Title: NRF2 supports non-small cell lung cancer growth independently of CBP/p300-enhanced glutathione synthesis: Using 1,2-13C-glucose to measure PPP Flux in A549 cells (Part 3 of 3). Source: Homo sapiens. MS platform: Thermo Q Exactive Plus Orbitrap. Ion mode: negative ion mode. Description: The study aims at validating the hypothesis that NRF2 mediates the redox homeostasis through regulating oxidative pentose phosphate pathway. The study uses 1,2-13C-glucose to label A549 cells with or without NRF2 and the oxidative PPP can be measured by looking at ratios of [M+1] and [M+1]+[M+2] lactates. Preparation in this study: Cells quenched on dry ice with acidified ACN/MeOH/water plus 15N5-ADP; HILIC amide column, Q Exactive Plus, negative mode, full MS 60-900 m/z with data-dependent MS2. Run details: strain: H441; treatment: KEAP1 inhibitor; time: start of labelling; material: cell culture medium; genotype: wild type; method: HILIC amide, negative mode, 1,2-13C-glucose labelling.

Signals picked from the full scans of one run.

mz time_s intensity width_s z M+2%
155.946 259 9.4e4 3 - -
99.019 259 7.6e4 4 - -
232.924 259 7.1e5 4 - -
292.946 259 2.7e5 3 - -
410.050 259 2.0e5 1 - -
350.028 259 1.7e5 1 - -
310.902 259 1.6e5 4 - -
233.924 259 1.4e5 9 - -
233.978 259 1.1e5 3 - -
234.921 259 1.0e5 1 - -
289.712 259 9.0e4 3 - -
116.933 259 3.8e5 4 - -
101.980 259 2.3e5 1 - -
119.946 259 1.4e5 2 - -
198.990 259 1.0e5 5 - -
147.962 259 8.5e4 2 - -
83.024 260 8.5e5 3 - -
157.970 260 2.2e5 1 - -
171.957 260 1.2e5 2 - -
112.998 260 1.2e5 1 - -
148.969 260 1.4e5 2 - -
148.905 260 8.8e4 2 - -
339.327 260 7.6e4 12 - -
129.975 260 5.7e5 2 - -
82.002 260 2.2e5 1 - -
105.954 260 1.1e5 1 - -
284.991 260 1.1e5 2 - -
112.946 260 8.9e4 2 - -
147.946 261 5.2e5 3 - -
120.015 261 3.9e5 4 - -
197.092 261 3.4e5 3 - -
344.138 261 2.0e5 1 - -
191.921 261 1.9e5 2 - -
130.930 261 1.9e5 4 - -
149.944 261 1.8e5 5 - -
103.955 261 1.6e5 3 - -
117.000 261 1.5e5 4 - -
267.091 261 9.1e5 4 - -
116.971 261 1.8e5 4 - -
179.033 261 1.5e5 1 - -
327.057 261 4.6e5 3 - -
180.037 261 3.3e5 4 - -
210.007 261 2.4e5 2 - -
295.085 261 1.7e5 2 - -
135.019 261 1.5e5 2 - -
181.009 261 1.2e6 4 - -
206.004 261 2.2e5 3 - -
492.991 261 2.2e5 2 - -
320.997 261 2.1e5 3 - -
351.112 261 1.9e5 3 - -
410.988 261 1.7e5 3 - -
142.074 261 1.7e5 3 - -
109.985 261 1.7e5 4 - -
715.039 262 1.1e6 2 1 -
545.016 262 5.5e5 3 - -
701.023 262 4.7e5 1 - -
61.227 262 3.9e5 2 - -
263.012 262 3.9e5 3 - -
427.019 262 3.9e5 3 - -
358.995 262 3.6e5 2 - -
283.029 262 3.2e5 5 - -
656.997 262 2.9e5 3 - -
574.994 262 2.7e5 2 - -
523.001 262 2.6e5 2 - -
390.001 262 2.5e5 2 - -
254.961 262 2.4e5 4 - -
137.026 262 2.1e5 3 - -
289.049 262 2.0e5 2 - -
346.260 262 1.9e5 4 - -
95.980 262 1.8e5 3 - -
76.256 262 1.7e5 2 - -
376.986 262 1.5e5 2 - -
61.226 262 1.5e5 2 - -
739.000 262 1.3e5 2 - -
619.020 262 8.0e5 2 - -
509.022 262 3.2e5 4 - -
225.994 262 3.1e5 3 - -
307.998 262 2.9e5 2 - -
122.021 262 2.7e5 4 - -
170.990 262 2.1e5 3 - -
403.000 262 1.9e5 3 - -
387.275 262 1.5e5 2 - -
242.103 262 1.5e5 3 - -
175.043 262 1.5e5 2 - -
386.783 262 1.4e5 2 - -
288.007 262 1.3e5 2 - -
82.002 262 3.2e5 3 - -
127.995 262 2.8e5 3 - -
276.992 262 2.6e5 2 - -
627.018 262 2.3e5 4 - -
155.031 262 2.1e5 3 - -
284.990 262 1.5e5 2 - -
463.013 262 9.7e5 4 - -
249.025 262 6.2e5 3 - -
345.016 262 5.4e5 2 - -
294.982 262 4.1e5 3 - -
440.998 262 3.1e5 2 - -
143.022 262 3.0e5 3 - -
121.013 262 2.7e5 3 - -
538.020 262 2.5e5 2 - -
268.130 262 2.1e5 3 - -
142.995 262 1.9e5 5 - -
197.048 262 1.6e5 2 - -
366.994 262 1.5e5 4 - -
302.999 262 1.1e5 3 - -
265.075 263 1.2e6 4 - -
215.014 263 9.5e5 4 - -
154.993 263 4.7e5 4 - -
222.030 263 2.4e5 3 - -
165.022 263 2.3e5 4 - -
422.149 263 1.9e5 2 - -
193.921 263 1.7e5 4 - -
87.044 263 1.5e5 4 - -
311.296 263 1.2e5 2 - -
217.011 263 3.5e5 5 - -
82.029 263 2.0e5 4 - -
284.268 263 1.8e5 3 - -
191.921 263 1.1e5 2 - -
149.944 263 2.8e5 3 - -
103.955 263 1.5e5 3 - -
109.040 263 1.0e5 6 - -
83.024 264 9.0e5 2 - -
125.899 264 1.9e5 1 - -
119.946 264 1.5e5 1 - -
148.969 264 1.1e5 3 - -
112.998 264 1.1e5 1 - -
101.060 264 9.5e4 15 - -
121.943 264 7.8e4 2 - -
101.980 264 2.4e5 2 - -
248.986 264 1.7e5 3 - -
320.047 264 1.5e5 2 - -
356.978 264 1.0e5 2 - -
62.243 264 7.3e4 40 - -
163.519 264 2.3e5 2 - -
114.018 264 1.4e5 2 - -
216.004 264 1.2e5 3 - -
239.201 264 9.6e4 7 - -
350.029 264 7.2e4 2 - -
212.979 265 1.0e6 61 - -
123.901 265 6.7e5 2 - -
96.975 265 3.0e5 6 - -
117.018 265 2.9e5 14 - -
71.013 265 1.8e5 3 - -
410.049 265 1.3e5 2 - -
225.186 265 9.4e4 28 - -
105.018 265 8.1e4 3 - -
205.012 265 9.8e5 3 2 -
202.987 265 4.0e5 126 - -
424.081 265 1.7e5 2 - -
343.561 265 1.6e5 1 - -
121.023 265 1.2e5 3 - -
131.034 265 1.2e5 6 - -
364.572 265 8.9e4 1 - -
153.030 265 7.6e4 10 - -
246.936 265 7.4e4 3 - -
351.012 265 1.1e6 4 1 -
410.083 265 3.5e5 7 - -
125.899 265 2.2e5 2 - -
175.002 265 1.1e6 3 2 -
153.007 265 3.6e5 3 - -
169.877 265 3.5e5 33 - -
206.500 265 2.6e5 3 - -
284.057 265 1.6e5 12 - -
165.515 265 7.7e4 3 - -
363.554 266 3.5e5 6 - -
203.023 266 1.6e5 14 - -
372.062 266 1.2e5 3 - -
237.871 266 8.5e4 10 - -
458.121 266 7.7e4 5 - -
424.582 266 7.6e4 7 - -
163.051 266 1.1e5 7 - -
240.043 266 7.7e4 5 - -
217.105 266 7.3e4 21 - -
241.051 266 4.0e5 6 - -
116.933 266 3.9e5 4 - -
371.393 266 2.5e5 2 - -
364.070 266 2.4e5 5 - -
343.069 266 1.0e5 5 - -
234.872 266 7.5e4 11 - -
285.041 266 7.9e5 5 1 -
378.386 266 1.7e5 4 3 -
61.032 266 8.0e4 18 - -
82.258 266 7.6e4 5 - -
121.040 267 1.4e5 2 - -
249.100 267 1.3e5 7 - -
190.883 267 8.4e4 13 - -
135.970 267 3.5e5 45 - -
197.056 267 2.9e5 6 - -
557.092 267 1.4e5 1 2 -
184.052 267 8.6e4 6 - -
185.081 267 7.6e4 6 - -
410.585 267 2.3e5 2 - -
202.025 267 1.4e5 2 - -
243.040 267 1.2e5 7 - -
158.993 267 8.0e4 8 - -
125.899 268 2.8e5 2 - -
197.060 268 1.4e5 5 - -
248.963 268 1.3e5 8 - -
364.056 268 1.3e5 7 - -
68.013 268 1.2e5 2 - -
